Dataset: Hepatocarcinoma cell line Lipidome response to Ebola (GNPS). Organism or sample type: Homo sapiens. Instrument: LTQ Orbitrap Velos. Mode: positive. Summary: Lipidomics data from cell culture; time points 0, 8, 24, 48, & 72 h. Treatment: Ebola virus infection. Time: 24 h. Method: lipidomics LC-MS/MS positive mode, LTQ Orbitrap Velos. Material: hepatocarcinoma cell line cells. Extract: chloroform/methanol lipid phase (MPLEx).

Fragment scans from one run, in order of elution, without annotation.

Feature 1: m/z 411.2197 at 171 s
393.275 | 1000; 329.088 | 637; 351.191 | 594; 323.181 | 529; 281.132 | 475; 337.215 | 334; 223.154 | 317; 379.174 | 276; 209.078 | 268; 279.267 | 258

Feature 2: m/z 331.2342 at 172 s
185.142 | 1000; 199.140 | 193; 256.226 | 122; 187.144 | 89

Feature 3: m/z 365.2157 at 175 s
333.319 | 1000; 347.231 | 865; 252.171 | 511; 305.257 | 381; 264.178 | 308; 277.231 | 245; 278.242 | 240; 319.281 | 204; 251.204 | 181; 307.266 | 138

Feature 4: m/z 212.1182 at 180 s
194.210 | 1000; 193.214 | 385; 151.122 | 209; 123.010 | 149; 127.144 | 77; 166.216 | 72; 108.112 | 70; 169.128 | 70; 141.136 | 66; 147.163 | 40

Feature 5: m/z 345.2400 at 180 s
202.163 | 1000; 345.240 | 845; 203.166 | 769; 201.160 | 729; 116.071 | 384; 117.074 | 242; 118.075 | 106; 262.983 | 101; 200.148 | 67; 176.808 | 60

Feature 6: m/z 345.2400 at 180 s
202.189 | 1000; 201.214 | 756; 203.178 | 599; 200.253 | 44; 116.077 | 41; 199.185 | 35

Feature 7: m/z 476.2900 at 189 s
459.341 | 1000; 458.488 | 229; 441.191 | 214; 457.420 | 127; 123.111 | 111; 346.394 | 111; 399.133 | 96; 113.042 | 91; 157.172 | 67; 401.289 | 60

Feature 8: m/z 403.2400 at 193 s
385.255 | 1000; 386.230 | 716; 343.217 | 223; 384.350 | 193; 359.145 | 160; 368.262 | 152; 271.068 | 146; 345.267 | 142; 367.319 | 142; 357.363 | 138

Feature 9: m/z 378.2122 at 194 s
99.006 | 1000; 360.371 | 975; 111.139 | 750; 97.104 | 693; 115.125 | 691; 361.261 | 637; 157.184 | 545; 140.969 | 459; 248.176 | 444; 155.112 | 391

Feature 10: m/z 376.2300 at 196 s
359.224 | 1000; 157.047 | 503; 341.091 | 438; 99.061 | 411; 358.268 | 323; 97.112 | 128; 357.285 | 101; 113.080 | 92; 123.135 | 82; 299.185 | 77

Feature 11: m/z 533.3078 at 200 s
515.277 | 1000; 524.871 | 388; 403.337 | 356; 516.353 | 325; 475.197 | 265; 473.342 | 262; 498.322 | 216; 413.286 | 197; 445.256 | 158; 343.250 | 145

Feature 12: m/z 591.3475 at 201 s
573.261 | 1000; 461.284 | 340; 533.137 | 273; 574.480 | 271; 531.438 | 206; 556.445 | 179; 493.209 | 152; 503.334 | 138; 477.036 | 102; 471.367 | 96

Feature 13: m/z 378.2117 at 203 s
99.047 | 1000; 361.262 | 956; 360.271 | 857; 157.101 | 751; 115.024 | 697; 248.161 | 643; 111.139 | 511; 97.136 | 501; 142.142 | 441; 113.140 | 420

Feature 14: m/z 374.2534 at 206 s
146.113 | 1000; 357.262 | 776; 86.119 | 500; 113.149 | 178; 339.218 | 177; 297.281 | 144; 111.122 | 49; 187.195 | 46; 355.400 | 41; 123.090 | 40

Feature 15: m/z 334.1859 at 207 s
317.223 | 1000; 316.189 | 599; 97.128 | 290; 171.143 | 283; 113.150 | 272; 169.132 | 262; 299.157 | 226; 274.249 | 220; 149.153 | 203; 204.157 | 176

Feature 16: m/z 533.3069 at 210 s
515.411 | 1000; 524.835 | 593; 516.458 | 588; 403.354 | 424; 473.261 | 357; 475.301 | 347; 498.299 | 330; 343.221 | 216; 489.387 | 195; 514.513 | 185

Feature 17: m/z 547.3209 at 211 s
529.486 | 1000; 530.392 | 463; 417.282 | 399; 528.582 | 217; 512.478 | 196; 459.341 | 190; 489.343 | 189; 487.363 | 186; 449.093 | 126; 511.442 | 117

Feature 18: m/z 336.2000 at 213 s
318.359 | 1000; 319.226 | 346; 278.322 | 216; 301.218 | 156; 115.155 | 136; 290.308 | 107; 300.278 | 106; 276.342 | 90; 101.100 | 84; 137.165 | 79

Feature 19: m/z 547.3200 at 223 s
529.411 | 1000; 530.358 | 446; 417.362 | 391; 512.347 | 273; 489.418 | 249; 528.574 | 230; 449.221 | 219; 459.420 | 218; 487.360 | 182; 503.048 | 155

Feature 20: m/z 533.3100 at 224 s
515.434 | 1000; 516.423 | 562; 525.034 | 486; 403.332 | 285; 498.370 | 220; 473.412 | 218; 514.714 | 200; 445.484 | 180; 475.448 | 171; 343.115 | 128

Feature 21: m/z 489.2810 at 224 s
471.184 | 1000; 480.878 | 581; 472.286 | 563; 429.226 | 223; 359.317 | 170; 454.331 | 155; 431.229 | 117; 445.476 | 115; 443.246 | 109; 415.300 | 104

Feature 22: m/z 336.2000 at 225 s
318.163 | 1000; 319.219 | 233; 300.272 | 163; 123.043 | 99; 278.224 | 89; 97.135 | 82; 115.142 | 82; 248.222 | 78; 222.212 | 78; 276.138 | 77

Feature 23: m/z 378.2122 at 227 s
360.295 | 1000; 361.233 | 923; 123.152 | 538; 359.321 | 458; 248.203 | 450; 157.186 | 446; 101.139 | 423; 141.070 | 396; 113.123 | 355; 111.122 | 238

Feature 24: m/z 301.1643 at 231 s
283.146 | 1000; 284.080 | 408; 255.081 | 244; 259.247 | 180; 273.185 | 140; 137.042 | 132; 155.032 | 115; 153.129 | 114; 113.130 | 101; 169.204 | 100

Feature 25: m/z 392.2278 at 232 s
375.231 | 1000; 374.340 | 947; 357.228 | 385; 373.384 | 375; 99.054 | 322; 113.094 | 307; 157.078 | 304; 97.074 | 201; 115.156 | 193; 332.325 | 172

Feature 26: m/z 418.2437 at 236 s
401.224 | 1000; 402.233 | 322; 359.303 | 168; 383.271 | 100; 361.325 | 95; 373.140 | 90; 123.119 | 79; 384.251 | 73; 305.199 | 59; 179.186 | 55

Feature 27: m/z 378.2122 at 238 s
360.322 | 1000; 361.266 | 868; 248.165 | 639; 113.038 | 614; 157.064 | 532; 97.073 | 523; 123.085 | 414; 141.080 | 404; 111.087 | 395; 142.073 | 380

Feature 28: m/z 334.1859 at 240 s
317.213 | 1000; 316.231 | 433; 169.181 | 244; 113.155 | 244; 171.103 | 241; 299.174 | 203; 115.107 | 155; 204.239 | 143; 167.151 | 137; 109.137 | 137

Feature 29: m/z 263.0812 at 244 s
245.160 | 1000; 132.154 | 293; 217.158 | 128; 205.185 | 106; 123.107 | 79; 221.201 | 78; 227.176 | 76; 137.151 | 64; 151.095 | 58; 167.176 | 52

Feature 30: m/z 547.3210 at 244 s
529.361 | 1000; 530.367 | 547; 417.309 | 350; 512.439 | 319; 487.505 | 259; 489.414 | 229; 515.237 | 178; 459.371 | 169; 511.346 | 131; 311.294 | 118

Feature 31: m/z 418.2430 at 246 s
418.238 | 1000; 99.045 | 819; 113.059 | 610; 401.304 | 542; 111.080 | 451; 310.781 | 437; 138.092 | 434; 271.976 | 422; 342.743 | 421; 415.078 | 412

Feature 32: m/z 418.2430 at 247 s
401.290 | 1000; 402.329 | 307; 383.279 | 148; 373.343 | 148; 361.380 | 133; 359.146 | 128; 384.214 | 92; 400.336 | 65; 123.057 | 62; 291.190 | 44

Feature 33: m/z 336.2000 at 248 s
318.230 | 1000; 319.202 | 341; 222.095 | 120; 276.119 | 106; 101.056 | 100; 300.266 | 100; 285.246 | 91; 278.251 | 75; 294.319 | 68; 292.204 | 66

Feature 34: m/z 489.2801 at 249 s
471.270 | 1000; 472.360 | 384; 480.874 | 330; 359.184 | 157; 429.348 | 142; 454.347 | 103; 431.265 | 101; 401.192 | 92; 453.419 | 91; 443.375 | 91

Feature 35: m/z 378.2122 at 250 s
360.357 | 1000; 99.093 | 888; 361.251 | 614; 113.123 | 546; 141.184 | 538; 97.095 | 491; 248.265 | 475; 157.085 | 441; 123.163 | 361; 111.114 | 243

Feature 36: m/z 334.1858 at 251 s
317.146 | 1000; 316.147 | 603; 157.163 | 270; 149.052 | 246; 299.172 | 203; 115.109 | 202; 167.124 | 178; 99.106 | 171; 169.141 | 162; 112.949 | 159

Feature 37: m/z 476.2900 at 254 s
459.246 | 1000; 458.299 | 298; 441.327 | 214; 346.251 | 168; 123.054 | 157; 457.429 | 128; 113.066 | 121; 157.092 | 119; 399.273 | 97; 99.031 | 64

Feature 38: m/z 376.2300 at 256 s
359.178 | 1000; 157.037 | 498; 341.179 | 455; 99.017 | 423; 358.311 | 312; 112.994 | 138; 123.015 | 114; 169.049 | 112; 97.077 | 101; 109.041 | 97

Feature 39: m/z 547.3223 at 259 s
529.408 | 1000; 530.365 | 581; 417.273 | 359; 512.441 | 264; 487.286 | 231; 459.391 | 155; 528.585 | 137; 489.358 | 129; 515.277 | 127; 501.320 | 125

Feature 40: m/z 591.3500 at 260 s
573.400 | 1000; 461.252 | 451; 574.476 | 424; 531.394 | 311; 533.324 | 228; 572.708 | 190; 493.137 | 188; 503.323 | 156; 403.116 | 152; 517.334 | 146

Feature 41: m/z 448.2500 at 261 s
392.164 | 1000; 431.255 | 707; 391.163 | 425; 318.218 | 383; 430.436 | 347; 413.240 | 233; 169.065 | 232; 99.068 | 152; 371.234 | 144; 113.073 | 141

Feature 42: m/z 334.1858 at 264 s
317.307 | 1000; 316.245 | 610; 169.158 | 477; 101.067 | 452; 171.166 | 328; 113.031 | 246; 99.059 | 219; 157.153 | 213; 111.145 | 195; 109.122 | 194

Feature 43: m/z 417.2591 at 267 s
401.188 | 1000; 383.122 | 424; 400.350 | 343; 99.090 | 171; 341.179 | 163; 123.158 | 128; 157.056 | 120; 358.302 | 116; 113.083 | 115; 97.108 | 87

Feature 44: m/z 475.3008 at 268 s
459.307 | 1000; 458.384 | 309; 441.261 | 243; 457.441 | 177; 346.279 | 155; 123.055 | 142; 113.050 | 134; 399.323 | 123; 181.071 | 106; 111.140 | 89

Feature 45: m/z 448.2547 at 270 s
392.103 | 1000; 431.193 | 781; 318.135 | 340; 391.182 | 319; 430.304 | 306; 169.008 | 262; 413.224 | 211; 115.036 | 181; 123.071 | 167; 99.014 | 151

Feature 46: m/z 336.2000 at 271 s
318.216 | 1000; 319.174 | 325; 278.204 | 175; 222.216 | 142; 290.178 | 85; 97.116 | 85; 164.169 | 81; 276.311 | 79; 300.276 | 71; 301.239 | 68

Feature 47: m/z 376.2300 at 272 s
359.164 | 1000; 157.041 | 577; 341.074 | 430; 99.044 | 429; 358.346 | 297; 97.033 | 137; 123.047 | 115; 113.118 | 110; 115.089 | 106; 169.143 | 100

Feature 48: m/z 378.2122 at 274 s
141.177 | 1000; 360.304 | 910; 359.359 | 797; 361.261 | 771; 113.097 | 683; 115.037 | 581; 248.246 | 574; 123.135 | 516; 157.116 | 443; 318.278 | 274

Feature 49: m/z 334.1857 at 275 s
317.285 | 1000; 316.328 | 637; 101.111 | 312; 157.157 | 251; 169.201 | 251; 97.134 | 211; 167.172 | 199; 274.191 | 194; 299.291 | 192; 123.166 | 188

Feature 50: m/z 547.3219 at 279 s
529.436 | 1000; 530.433 | 545; 417.374 | 291; 487.386 | 240; 459.364 | 203; 512.325 | 160; 489.417 | 153; 485.333 | 140; 511.358 | 139; 449.165 | 124

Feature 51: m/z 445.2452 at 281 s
427.269 | 1000; 428.220 | 676; 429.156 | 386; 385.239 | 210; 357.233 | 179; 426.318 | 178; 436.930 | 151; 333.166 | 140; 401.264 | 127; 409.435 | 121

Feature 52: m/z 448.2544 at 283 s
431.216 | 1000; 318.248 | 473; 430.337 | 394; 413.199 | 300; 169.082 | 287; 109.004 | 247; 429.315 | 211; 115.042 | 200; 113.031 | 180; 99.087 | 170

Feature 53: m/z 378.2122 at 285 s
360.312 | 1000; 99.056 | 969; 248.175 | 729; 115.074 | 679; 361.297 | 635; 113.004 | 466; 157.186 | 463; 97.126 | 447; 101.065 | 427; 141.102 | 424

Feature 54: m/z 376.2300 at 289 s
359.207 | 1000; 157.074 | 639; 341.083 | 562; 99.055 | 451; 358.385 | 343; 97.091 | 196; 320.266 | 193; 357.282 | 137; 113.069 | 118; 319.278 | 113

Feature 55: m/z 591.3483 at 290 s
573.431 | 1000; 574.384 | 494; 461.354 | 291; 531.276 | 239; 572.517 | 204; 556.348 | 179; 533.430 | 176; 582.250 | 130; 547.199 | 130; 503.404 | 106

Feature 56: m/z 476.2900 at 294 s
459.310 | 1000; 458.533 | 318; 441.241 | 215; 457.363 | 160; 346.280 | 140; 123.115 | 140; 157.068 | 137; 399.114 | 136; 113.143 | 88; 232.138 | 78

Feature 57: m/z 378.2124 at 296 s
360.330 | 1000; 113.113 | 668; 99.082 | 608; 248.159 | 542; 115.158 | 532; 123.150 | 453; 111.140 | 423; 359.361 | 363; 361.228 | 354; 101.133 | 325

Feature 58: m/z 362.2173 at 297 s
345.156 | 1000; 98.998 | 341; 344.251 | 320; 113.069 | 286; 97.133 | 191; 327.307 | 187; 157.164 | 152; 115.132 | 137; 123.120 | 113; 101.119 | 98

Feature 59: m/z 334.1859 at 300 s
317.239 | 1000; 316.245 | 558; 101.023 | 265; 97.094 | 255; 115.122 | 241; 169.127 | 182; 171.172 | 167; 123.096 | 152; 157.095 | 140; 274.161 | 137

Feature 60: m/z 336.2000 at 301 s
318.236 | 1000; 319.109 | 266; 278.213 | 189; 290.095 | 139; 301.200 | 118; 123.027 | 117; 115.101 | 110; 300.326 | 98; 222.150 | 97; 137.133 | 92

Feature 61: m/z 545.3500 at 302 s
527.465 | 1000; 528.382 | 640; 415.283 | 446; 526.661 | 412; 510.440 | 374; 487.406 | 368; 485.359 | 270; 457.428 | 186; 355.268 | 183; 509.363 | 154

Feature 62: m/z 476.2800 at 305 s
459.303 | 1000; 458.402 | 212; 441.275 | 186; 457.436 | 170; 346.225 | 167; 123.111 | 146; 113.114 | 142; 399.181 | 106; 157.109 | 93; 419.217 | 85

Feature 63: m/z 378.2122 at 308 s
360.397 | 1000; 361.200 | 716; 115.107 | 670; 97.124 | 591; 99.115 | 577; 157.107 | 490; 123.051 | 405; 248.204 | 368; 141.012 | 367; 111.069 | 308

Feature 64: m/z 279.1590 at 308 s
149.024 | 1000; 279.158 | 961; 137.096 | 437; 261.223 | 227; 109.101 | 206; 121.101 | 157; 139.112 | 157; 123.081 | 141; 123.117 | 136; 151.112 | 123

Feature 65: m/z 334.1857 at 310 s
317.133 | 1000; 316.313 | 891; 101.139 | 346; 97.062 | 325; 169.160 | 319; 157.119 | 254; 167.132 | 253; 113.080 | 220; 123.127 | 219; 115.147 | 207

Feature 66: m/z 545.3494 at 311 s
527.326 | 1000; 528.407 | 413; 510.360 | 365; 485.227 | 309; 415.249 | 275; 487.386 | 267; 469.329 | 230; 457.334 | 163; 413.417 | 144; 509.397 | 137

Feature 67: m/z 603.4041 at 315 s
545.348 | 1000; 585.451 | 237; 586.442 | 138

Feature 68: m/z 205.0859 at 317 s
149.098 | 1000; 187.130 | 778; 177.160 | 576; 147.106 | 370; 135.160 | 242; 121.160 | 156; 95.120 | 84; 123.138 | 71; 163.970 | 48; 103.986 | 35

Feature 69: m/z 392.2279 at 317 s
374.316 | 1000; 375.207 | 710; 373.274 | 322; 113.039 | 305; 357.234 | 288; 98.985 | 262; 97.105 | 194; 157.133 | 181; 356.321 | 178; 111.152 | 125

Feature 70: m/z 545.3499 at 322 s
527.404 | 1000; 528.304 | 544; 510.240 | 316; 357.314 | 233; 545.342 | 204; 291.238 | 192; 457.229 | 190; 313.177 | 175; 350.272 | 157; 471.510 | 157

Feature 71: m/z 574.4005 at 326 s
556.478 | 1000; 557.392 | 736; 539.372 | 282; 555.452 | 146; 497.341 | 96; 401.234 | 79; 444.328 | 72; 514.342 | 63; 123.049 | 52; 513.417 | 52

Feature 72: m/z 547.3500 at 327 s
530.417 | 1000; 529.514 | 995; 362.347 | 712; 417.329 | 548; 459.271 | 379; 528.876 | 286; 487.391 | 281; 503.409 | 208; 511.411 | 204; 512.384 | 166

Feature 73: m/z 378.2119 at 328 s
360.287 | 1000; 361.257 | 447; 115.156 | 395; 141.172 | 355; 157.149 | 354; 248.134 | 297; 318.222 | 209; 111.115 | 181; 101.136 | 177; 109.118 | 177

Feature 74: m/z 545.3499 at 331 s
527.463 | 1000; 528.326 | 830; 469.277 | 767; 489.165 | 585; 467.094 | 473; 327.229 | 418; 510.438 | 414; 305.203 | 381; 516.322 | 340; 533.222 | 338

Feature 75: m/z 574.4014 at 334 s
556.508 | 1000; 557.383 | 845; 539.361 | 358; 555.464 | 153; 497.452 | 147; 444.375 | 115; 499.309 | 108; 255.115 | 80; 181.042 | 78; 311.336 | 71

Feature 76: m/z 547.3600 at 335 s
529.475 | 1000; 530.383 | 395; 487.410 | 225; 417.322 | 205; 485.495 | 133; 459.314 | 126; 489.364 | 121; 503.451 | 119; 488.383 | 108; 362.318 | 103

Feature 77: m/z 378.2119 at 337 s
360.282 | 1000; 97.110 | 591; 361.174 | 589; 115.046 | 553; 99.104 | 540; 113.026 | 458; 123.139 | 456; 157.136 | 439; 111.098 | 417; 322.322 | 372

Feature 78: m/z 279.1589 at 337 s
149.024 | 1000; 279.158 | 781; 137.096 | 361; 261.221 | 242; 109.101 | 161; 121.101 | 128; 177.128 | 122; 139.112 | 116; 123.117 | 107; 123.080 | 105

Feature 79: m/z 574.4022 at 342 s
557.369 | 1000; 556.474 | 865; 539.359 | 708; 497.392 | 212; 538.408 | 191; 555.582 | 124; 444.375 | 114; 521.509 | 98; 367.233 | 86; 169.166 | 80

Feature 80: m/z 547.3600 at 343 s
547.356 | 1000; 91.022 | 208; 462.878 | 199; 518.984 | 185; 432.862 | 185; 303.770 | 176

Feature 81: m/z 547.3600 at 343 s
529.340 | 1000; 530.329 | 505; 487.310 | 235; 417.328 | 149; 511.368 | 131; 459.353 | 100; 501.279 | 88; 361.287 | 83; 470.256 | 82; 485.490 | 80

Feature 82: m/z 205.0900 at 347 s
149.017 | 1000; 187.180 | 763; 163.205 | 402; 159.173 | 288; 109.100 | 225; 135.173 | 203; 147.145 | 157; 121.152 | 132; 123.136 | 84; 81.000 | 47

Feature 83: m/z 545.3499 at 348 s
527.422 | 1000; 510.366 | 465; 485.417 | 409; 528.470 | 371; 415.329 | 338; 255.139 | 323; 468.483 | 291; 179.101 | 248; 283.180 | 211; 425.496 | 206

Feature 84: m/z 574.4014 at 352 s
557.378 | 1000; 539.219 | 722; 556.432 | 576; 555.493 | 291; 401.273 | 151; 443.400 | 120; 497.408 | 107; 444.389 | 102; 123.141 | 101; 521.378 | 98

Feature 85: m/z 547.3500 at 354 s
547.356 | 1000; 209.084 | 204; 233.879 | 202; 466.732 | 199; 166.145 | 180; 506.271 | 174; 320.888 | 173; 185.847 | 171; 93.073 | 160

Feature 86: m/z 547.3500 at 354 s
529.475 | 1000; 530.477 | 382; 538.309 | 348; 487.262 | 201; 528.522 | 155; 417.334 | 151; 459.404 | 121; 511.509 | 108; 485.428 | 82; 489.312 | 77

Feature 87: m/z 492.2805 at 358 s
474.387 | 1000; 473.529 | 552; 475.222 | 473; 362.294 | 453; 483.932 | 306; 432.425 | 262; 123.034 | 232; 457.291 | 201; 184.178 | 177; 157.053 | 146

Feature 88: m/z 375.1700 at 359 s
319.110 | 1000; 375.173 | 995; 263.047 | 273

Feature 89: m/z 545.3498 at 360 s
527.561 | 1000; 528.408 | 680; 510.476 | 450; 526.576 | 248; 299.296 | 245; 313.294 | 233; 502.405 | 222; 501.592 | 213; 179.179 | 202; 415.428 | 195

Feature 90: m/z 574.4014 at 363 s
557.394 | 1000; 539.292 | 626; 556.428 | 517; 555.523 | 279; 514.520 | 184; 401.290 | 136; 497.353 | 120; 487.401 | 120; 237.166 | 116; 444.454 | 112

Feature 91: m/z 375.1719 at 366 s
319.110 | 1000; 375.173 | 630; 263.047 | 518; 320.114 | 68

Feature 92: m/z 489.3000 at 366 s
433.310 | 1000; 432.338 | 316; 377.260 | 133; 376.335 | 111; 471.421 | 50

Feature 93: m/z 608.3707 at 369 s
591.444 | 1000; 590.447 | 526; 589.668 | 414; 478.434 | 197; 547.525 | 173; 533.551 | 170; 548.456 | 154; 248.279 | 150; 572.636 | 146; 405.384 | 142

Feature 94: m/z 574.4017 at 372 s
557.452 | 1000; 539.369 | 620; 556.533 | 542; 487.394 | 201; 555.627 | 194; 295.161 | 168; 488.577 | 158; 481.027 | 148; 443.442 | 136; 523.345 | 135

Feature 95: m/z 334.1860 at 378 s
316.328 | 1000; 317.271 | 860; 169.114 | 298; 97.076 | 281; 101.048 | 245; 299.204 | 214; 115.030 | 202; 171.151 | 202; 157.144 | 192; 113.148 | 158

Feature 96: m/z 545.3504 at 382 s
527.374 | 1000; 528.272 | 503; 485.316 | 271; 415.336 | 255; 510.286 | 200; 487.255 | 185; 526.568 | 160; 457.338 | 139; 509.388 | 121; 501.398 | 111

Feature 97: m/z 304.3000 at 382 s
212.231 | 1000; 287.157 | 426; 91.112 | 175; 269.201 | 94; 286.321 | 93; 169.203 | 59; 99.130 | 37; 101.104 | 36; 193.225 | 35; 215.143 | 34

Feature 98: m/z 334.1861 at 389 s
317.191 | 1000; 171.184 | 305; 169.155 | 302; 115.030 | 290; 97.118 | 228; 299.167 | 201; 274.295 | 189; 157.159 | 175; 101.093 | 172; 109.138 | 155

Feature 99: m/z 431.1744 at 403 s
335.147 | 1000; 375.113 | 986; 271.196 | 389; 279.140 | 218; 319.051 | 177; 215.087 | 150; 241.201 | 146; 413.323 | 98; 353.183 | 80; 243.182 | 73

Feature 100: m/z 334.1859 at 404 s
317.274 | 1000; 316.283 | 930; 169.138 | 627; 97.112 | 302; 113.046 | 279; 157.152 | 251; 115.063 | 205; 123.157 | 204; 298.052 | 201; 119.157 | 188

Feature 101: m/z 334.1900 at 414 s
119.086 | 1000; 120.089 | 689; 213.241 | 439; 212.238 | 272

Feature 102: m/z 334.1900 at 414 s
213.228 | 1000; 212.223 | 545; 119.082 | 525; 120.052 | 359; 316.193 | 75; 317.106 | 58; 121.138 | 43; 215.232 | 40

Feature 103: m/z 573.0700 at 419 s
555.395 | 1000; 554.392 | 329; 537.315 | 257; 443.377 | 178; 517.172 | 172; 556.428 | 157; 327.216 | 138; 564.235 | 126; 513.469 | 118; 515.459 | 113

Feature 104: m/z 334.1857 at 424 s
317.251 | 1000; 316.293 | 775; 115.109 | 305; 137.144 | 280; 113.131 | 236; 171.155 | 223; 169.138 | 212; 120.097 | 209; 299.288 | 186; 274.317 | 185

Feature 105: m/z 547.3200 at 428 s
184.074 | 1000; 185.077 | 201; 459.385 | 54; 133.086 | 50; 109.101 | 46; 99.044 | 42; 123.080 | 40; 485.437 | 37; 529.341 | 34; 261.045 | 33

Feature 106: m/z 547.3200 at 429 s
529.410 | 1000; 530.349 | 409; 184.030 | 388; 528.408 | 319; 487.308 | 128; 511.357 | 92; 459.357 | 88; 489.413 | 86; 485.534 | 81; 417.326 | 76

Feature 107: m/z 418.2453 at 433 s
401.317 | 1000; 363.162 | 634; 331.307 | 245; 402.208 | 146; 361.149 | 124; 359.243 | 117; 383.318 | 85; 373.339 | 80; 357.309 | 78; 123.142 | 75

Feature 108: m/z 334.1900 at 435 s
213.219 | 1000; 119.081 | 925; 212.242 | 629; 120.062 | 619; 215.250 | 287; 214.229 | 231; 317.179 | 47; 316.341 | 34

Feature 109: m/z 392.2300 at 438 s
374.358 | 1000; 375.237 | 504; 373.360 | 329; 356.343 | 151; 357.233 | 149; 148.985 | 139; 157.106 | 136; 280.222 | 125; 262.223 | 122; 127.128 | 122

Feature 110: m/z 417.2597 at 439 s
121.102 | 1000; 109.101 | 915; 123.080 | 832; 123.117 | 734; 123.041 | 716; 163.114 | 707; 135.117 | 703; 177.165 | 653; 95.085 | 628; 399.288 | 614

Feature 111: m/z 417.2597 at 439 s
399.397 | 1000; 400.294 | 369; 381.282 | 178; 359.273 | 176; 357.289 | 150; 329.297 | 145; 382.299 | 92; 287.197 | 68; 205.213 | 67; 343.190 | 60

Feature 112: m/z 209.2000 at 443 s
191.058 | 1000; 149.038 | 913; 166.979 | 516; 151.140 | 70; 182.166 | 66; 139.130 | 41; 135.175 | 41; 163.151 | 38; 181.216 | 37; 113.110 | 33

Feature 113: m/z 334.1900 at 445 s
119.086 | 1000; 120.089 | 629; 213.241 | 248; 212.237 | 168; 316.286 | 43; 215.256 | 42; 97.064 | 33

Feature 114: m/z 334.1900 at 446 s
316.273 | 1000; 119.146 | 622; 120.074 | 597; 317.256 | 585; 101.113 | 334; 298.962 | 286; 123.154 | 240; 169.201 | 235; 149.145 | 146; 171.183 | 133

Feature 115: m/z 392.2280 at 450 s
375.233 | 1000; 374.296 | 933; 373.313 | 470; 280.173 | 272; 113.071 | 267; 157.004 | 198; 149.068 | 179; 357.357 | 169; 97.133 | 166; 171.188 | 160

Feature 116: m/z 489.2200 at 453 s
377.092 | 1000; 489.218 | 539; 321.029 | 411; 433.155 | 237; 147.021 | 72

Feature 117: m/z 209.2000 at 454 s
191.092 | 1000; 149.037 | 813; 167.017 | 495; 151.153 | 68

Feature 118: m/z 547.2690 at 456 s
529.419 | 1000; 530.473 | 283; 528.535 | 225; 487.318 | 173; 184.054 | 107; 459.415 | 82; 485.498 | 80; 489.432 | 80; 511.514 | 78; 417.340 | 56
